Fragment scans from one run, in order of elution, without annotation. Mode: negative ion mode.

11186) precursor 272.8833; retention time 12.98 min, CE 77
61.0582|6 90.0380|6 99.9259|44 116.9288|100
272.8840|13

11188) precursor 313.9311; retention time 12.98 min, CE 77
61.9884|100 78.9728|19 117.0968|22 131.0424|21
135.1460|20 254.9784|23

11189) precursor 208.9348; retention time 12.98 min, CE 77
50.1738|88 53.8427|92 70.5264|98 90.4441|100
174.6283|96

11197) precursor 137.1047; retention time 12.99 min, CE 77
65.9913|8 69.9972|8 76.9700|8 107.9944|8
137.1047|100

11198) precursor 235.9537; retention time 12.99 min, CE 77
59.0140|100 116.9555|48 124.8557|56 179.0090|51

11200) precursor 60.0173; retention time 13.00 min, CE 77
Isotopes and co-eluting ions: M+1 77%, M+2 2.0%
59.0139|1 60.0173|100

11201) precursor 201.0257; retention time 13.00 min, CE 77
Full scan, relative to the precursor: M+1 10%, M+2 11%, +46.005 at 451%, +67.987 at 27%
59.0139|100 149.6526|4 157.0356|5

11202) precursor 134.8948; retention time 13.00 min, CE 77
43.0004|2 92.1307|2 99.9258|9 134.8950|100

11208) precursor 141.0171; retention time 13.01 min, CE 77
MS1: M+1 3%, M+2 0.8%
59.0139|100

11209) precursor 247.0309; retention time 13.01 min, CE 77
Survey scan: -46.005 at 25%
64.9526|40 77.0108|100 90.0322|15 124.0198|99
155.9915|10 180.0935|6

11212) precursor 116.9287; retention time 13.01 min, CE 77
73.0295|48 95.1186|4 99.9260|38 116.9288|100

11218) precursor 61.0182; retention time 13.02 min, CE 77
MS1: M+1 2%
61.0182|100

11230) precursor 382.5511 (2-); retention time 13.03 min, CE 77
120.3018|51 134.0480|100 200.0712|49 298.1131|50

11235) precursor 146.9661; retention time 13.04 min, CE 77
45.9935|5 57.0349|5 61.9885|100 129.0197|12

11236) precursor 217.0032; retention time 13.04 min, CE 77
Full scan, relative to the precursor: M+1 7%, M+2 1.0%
59.0140|100 134.8443|5 174.9926|33 177.8796|5
217.0048|7

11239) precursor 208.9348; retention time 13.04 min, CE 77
48.6385|100 148.1938|73

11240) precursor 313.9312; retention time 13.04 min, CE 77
61.9883|100 128.2997|15 149.2932|14 169.8540|13
251.6403|15

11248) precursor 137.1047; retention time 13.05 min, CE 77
51.0013|10 76.9707|15 94.9806|11 99.9267|17
137.1048|100

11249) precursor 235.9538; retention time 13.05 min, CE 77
59.0139|100 63.3580|49 63.9864|52 65.4164|51
82.4127|52 113.1649|48

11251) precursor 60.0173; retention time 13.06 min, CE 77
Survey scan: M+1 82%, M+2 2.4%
60.0173|100

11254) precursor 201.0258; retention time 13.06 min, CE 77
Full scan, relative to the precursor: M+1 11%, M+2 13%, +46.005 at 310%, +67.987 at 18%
59.0139|100 182.1370|5 201.0253|6

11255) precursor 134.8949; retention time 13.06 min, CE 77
64.7693|3 80.2170|3 82.6370|2 99.9260|9
110.5777|3 134.8949|100

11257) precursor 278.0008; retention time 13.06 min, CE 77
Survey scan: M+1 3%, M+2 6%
51.5618|90 60.8751|98 61.8598|100 64.6667|89
87.7825|95 93.3877|96 227.9675|98

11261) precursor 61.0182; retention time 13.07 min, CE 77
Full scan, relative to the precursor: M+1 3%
61.0182|100

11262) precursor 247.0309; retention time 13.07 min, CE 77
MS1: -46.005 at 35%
64.9525|36 74.9955|10 77.0108|100 78.0054|6
90.0321|20 124.0199|89

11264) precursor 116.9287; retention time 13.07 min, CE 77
56.9555|3 73.0296|39 99.0085|4 99.9261|37
116.9288|100

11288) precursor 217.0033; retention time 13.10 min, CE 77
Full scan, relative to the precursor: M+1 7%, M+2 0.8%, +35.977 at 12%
52.7693|4 57.5376|4 58.5884|4 59.0139|100
168.7442|5 174.9929|27 199.5779|6 217.0039|10

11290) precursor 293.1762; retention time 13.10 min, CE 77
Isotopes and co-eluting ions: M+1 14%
71.0145|10 220.1480|53 221.1547|100 236.1047|58
274.8813|10

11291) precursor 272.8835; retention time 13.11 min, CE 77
88.5570|5 99.9261|38 116.9288|100 231.7296|5
258.5496|6

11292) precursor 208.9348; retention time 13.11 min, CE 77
85.1245|94 142.9489|100 197.9443|99

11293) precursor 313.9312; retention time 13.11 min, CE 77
54.2275|14 54.5796|13 61.9885|100 67.6747|14
67.6899|15 69.4807|12 96.7788|13 112.0959|13
149.5005|15 184.2267|18

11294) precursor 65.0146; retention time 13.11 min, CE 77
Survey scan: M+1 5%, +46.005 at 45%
52.8823|4 65.0146|100

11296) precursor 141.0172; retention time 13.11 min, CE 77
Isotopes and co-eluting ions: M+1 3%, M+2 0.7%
59.0139|100

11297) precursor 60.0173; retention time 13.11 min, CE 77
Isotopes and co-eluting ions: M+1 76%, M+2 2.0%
60.0173|100

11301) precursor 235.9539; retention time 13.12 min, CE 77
51.5197|38 52.7476|38 59.0139|100 59.9789|39
82.7630|40

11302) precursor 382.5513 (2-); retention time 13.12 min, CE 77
109.6795|60 134.0475|100 156.9888|50 182.8718|53
268.1692|58 304.0974|57

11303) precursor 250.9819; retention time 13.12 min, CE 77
50.0016|80 53.0279|76 57.9173|99 59.0551|81
62.8835|88 65.0642|96 71.0883|76 72.9108|78
73.0012|81 75.0013|83 75.9994|81 77.0081|97
80.8841|86 97.1145|81 119.1244|83 120.0631|68
121.8498|88 132.0662|82 136.8374|85 141.0821|95
143.1448|76 144.9712|95 147.9364|87 153.0833|100
160.9697|81 174.0005|95 201.7776|91 221.8207|72
222.7895|89 222.9586|85

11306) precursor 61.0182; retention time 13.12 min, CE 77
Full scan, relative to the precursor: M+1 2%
61.0182|100

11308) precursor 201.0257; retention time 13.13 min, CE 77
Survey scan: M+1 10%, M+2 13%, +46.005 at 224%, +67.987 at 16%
58.0400|4 59.0139|100 157.0362|7 201.0264|6

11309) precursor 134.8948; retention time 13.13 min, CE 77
42.0597|2 99.9263|12 115.0550|2 134.8949|100

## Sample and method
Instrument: Thermo Orbitrap Exploris 240
Sample: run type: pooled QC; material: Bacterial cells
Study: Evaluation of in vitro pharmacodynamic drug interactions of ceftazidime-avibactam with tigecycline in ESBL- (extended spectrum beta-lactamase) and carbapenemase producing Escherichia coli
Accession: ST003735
